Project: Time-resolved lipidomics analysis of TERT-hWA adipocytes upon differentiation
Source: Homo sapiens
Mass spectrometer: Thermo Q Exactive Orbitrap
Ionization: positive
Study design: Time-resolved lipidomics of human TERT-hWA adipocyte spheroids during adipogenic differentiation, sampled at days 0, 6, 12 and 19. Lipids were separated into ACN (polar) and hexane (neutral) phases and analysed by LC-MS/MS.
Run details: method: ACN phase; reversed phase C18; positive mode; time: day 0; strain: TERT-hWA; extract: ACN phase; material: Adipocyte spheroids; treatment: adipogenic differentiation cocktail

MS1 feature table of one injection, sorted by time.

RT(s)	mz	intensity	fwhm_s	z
568	651.867	5.3e4	302	-
568	762.529	5.3e4	24	-
568	552.789	2.7e4	37	-
571	757.445	1.5e5	11	-
571	832.586	1.4e5	24	1
571	738.523	9.6e4	11	-
571	640.588	8.8e4	21	-
571	585.356	8.1e4	11	-
571	565.388	7.6e4	13	-
571	666.604	6.9e4	21	-
571	297.185	6.4e4	11	-
571	327.142	5.3e4	305	-
571	709.826	4.4e4	300	-
571	974.814	4.0e4	56	-
571	834.766	3.0e4	48	-
573	820.780	3.3e4	53	-
576	828.810	8.1e4	310	-
576	750.794	6.3e4	340	-
576	495.834	3.8e4	37	-
576	330.170	3.5e4	131	-
576	606.788	3.4e4	21	-
579	694.833	5.5e4	313	-
579	253.142	4.3e4	262	-
579	337.235	4.2e4	133	-
579	323.147	4.0e4	227	-
579	375.067	3.9e4	294	-
579	489.876	3.2e4	24	-
579	367.173	2.9e4	35	-
581	790.540	5.7e4	11	-
581	764.559	5.0e4	13	-
581	762.821	4.8e4	264	-
581	400.828	4.0e4	61	-
581	476.906	3.1e4	70	-
584	770.570	7.7e4	35	1
584	788.544	6.2e4	37	-
584	764.524	5.7e4	11	-
584	781.645	4.8e4	30	-
584	322.295	3.9e4	27	-
584	327.178	3.6e4	184	-
587	281.136	3.4e4	29	-
587	316.175	3.3e4	32	-
589	332.243	3.3e4	27	-
589	604.790	3.1e4	22	-
589	260.194	2.9e4	56	-
592	896.604	1.2e5	22	1
592	964.591	7.5e4	16	-
592	793.546	7.0e4	22	-
592	385.154	3.7e4	158	-
592	257.100	3.6e4	94	-
592	344.035	3.2e4	40	-
592	311.184	3.2e4	38	-
592	326.269	3.0e4	94	-
595	804.551	1.4e5	22	1
595	830.568	1.3e5	24	1
595	728.522	6.3e4	22	-
595	818.588	6.2e4	19	-
595	759.620	6.0e4	16	-
595	517.426	5.5e4	38	-
595	792.590	3.7e4	16	-
595	325.200	3.5e4	75	-
595	344.207	3.2e4	40	-
597	1032.579	4.0e4	14	-
597	271.190	3.0e4	19	-
600	814.560	6.2e4	16	-
600	325.163	5.4e4	259	-
600	822.523	4.6e4	22	-
600	252.997	4.4e4	174	-
600	317.136	3.7e4	38	-
600	259.152	3.1e4	80	-
603	316.212	5.1e4	461	-
603	393.288	4.7e4	27	-
603	539.408	4.4e4	33	-
603	258.170	4.3e4	487	-
603	562.484	3.9e4	22	-
603	392.374	3.7e4	38	-
603	283.115	3.5e4	27	-
603	374.254	3.4e4	33	-
603	283.190	3.4e4	62	-
603	402.825	3.2e4	27	-
603	360.851	3.2e4	25	-
606	729.592	9.8e4	30	1
606	740.524	7.5e4	11	-
606	268.176	4.2e4	386	-
608	848.540	4.3e4	30	-
608	406.244	3.8e4	121	-
608	340.930	3.4e4	22	-
608	343.173	3.2e4	16	-
608	284.222	3.1e4	19	-
608	366.264	3.1e4	147	-
611	583.880	7.7e4	300	-
611	567.892	4.2e4	246	-
611	337.235	3.8e4	30	-
611	964.786	3.5e4	22	-
611	252.181	3.2e4	22	-
614	906.827	6.3e4	251	-
614	271.227	3.7e4	104	-
614	308.207	3.7e4	35	-
614	352.248	3.5e4	41	-
614	297.131	3.5e4	137	-
617	742.537	8.2e4	44	-
617	369.189	4.3e4	232	-
617	974.814	3.3e4	14	-
619	748.527	1.2e5	14	1
619	716.523	6.0e4	33	-
619	710.594	3.7e4	11	-
619	281.136	3.3e4	22	-
622	276.217	4.3e4	324	-
625	690.505	5.2e4	30	-
625	874.554	4.8e4	19	-
625	300.181	4.3e4	275	-
627	895.548	9.9e4	25	-
627	359.241	8.4e4	43	-
627	945.563	7.1e4	11	-
627	832.584	6.1e4	22	-
627	971.531	4.9e4	11	-
627	918.528	4.6e4	14	-
627	302.233	4.4e4	332	-
627	420.260	4.3e4	340	-
627	309.283	4.1e4	46	-
630	685.552	1.5e5	63	1
630	727.569	1.1e5	19	1
630	877.576	1.0e5	14	2
630	734.218	8.0e4	19	-
630	531.441	7.5e4	38	-
630	700.222	5.8e4	19	-
630	295.152	5.1e4	313	-
630	903.538	5.1e4	11	-
630	286.274	4.8e4	94	-
630	854.733	4.5e4	11	-
630	327.381	3.9e4	57	-
630	295.115	3.9e4	190	-
633	753.725	1.5e5	22	-
633	764.101	1.2e5	11	-
633	969.530	1.0e5	25	-
633	859.561	9.7e4	16	-
633	794.569	9.5e4	22	-
633	873.568	8.6e4	27	-
633	844.080	7.6e4	14	-
633	739.228	5.5e4	19	-
633	1105.506	4.3e4	16	-
633	339.142	4.0e4	198	-
636	768.549	1.6e5	19	1
636	1047.548	1.6e5	25	1
636	1115.531	8.9e4	19	-
636	768.206	5.8e4	19	-
636	822.602	4.7e4	30	-
636	265.179	4.0e4	11	-
636	563.369	3.7e4	19	-
638	796.588	1.5e5	16	1
638	492.442	1.1e5	16	-
638	901.541	1.1e5	30	1
638	553.422	8.2e4	38	-
638	1183.521	5.4e4	25	-
638	557.446	4.8e4	215	-
638	330.264	4.6e4	81	-
638	414.313	4.3e4	89	-
641	774.254	1.3e5	11	1
641	755.529	1.1e5	16	-
641	705.237	5.8e4	19	-
641	834.523	5.4e4	11	-
641	349.060	5.4e4	238	-
641	773.220	4.2e4	22	-
644	812.541	1.2e5	25	1
646	746.507	1.1e5	14	-
646	798.600	7.7e4	54	-
646	572.489	6.0e4	16	-
646	772.526	6.0e4	19	-
646	767.628	5.6e4	11	-
649	796.564	1.4e5	11	1
649	745.493	1.3e5	11	-
649	393.288	6.5e4	49	-
649	716.559	5.3e4	25	-
649	310.223	4.7e4	284	-
649	283.190	4.6e4	14	-
649	288.922	4.2e4	78	-
652	753.423	1.3e5	16	-
652	794.606	1.2e5	33	-
652	796.527	1.1e5	11	1
652	777.568	9.2e4	14	-
655	585.450	9.2e4	19	-
655	580.494	7.3e4	19	-
655	489.394	6.9e4	11	-
655	290.160	4.8e4	258	-
655	480.158	4.0e4	19	-
657	608.526	9.0e4	16	-
657	668.620	8.4e4	27	-
657	670.152	6.5e4	11	-
657	270.316	4.3e4	22	-
660	964.788	3.5e4	22	-
663	708.820	5.1e4	233	-
666	762.820	4.0e4	35	-
668	408.311	3.7e4	16	-
671	328.321	4.9e4	299	-
671	399.251	4.6e4	24	-
671	698.793	3.3e4	13	-
674	518.516	6.8e4	16	-
674	576.557	5.6e4	16	-
674	718.574	5.1e4	30	-
674	342.301	3.9e4	56	-
674	326.254	3.8e4	40	-
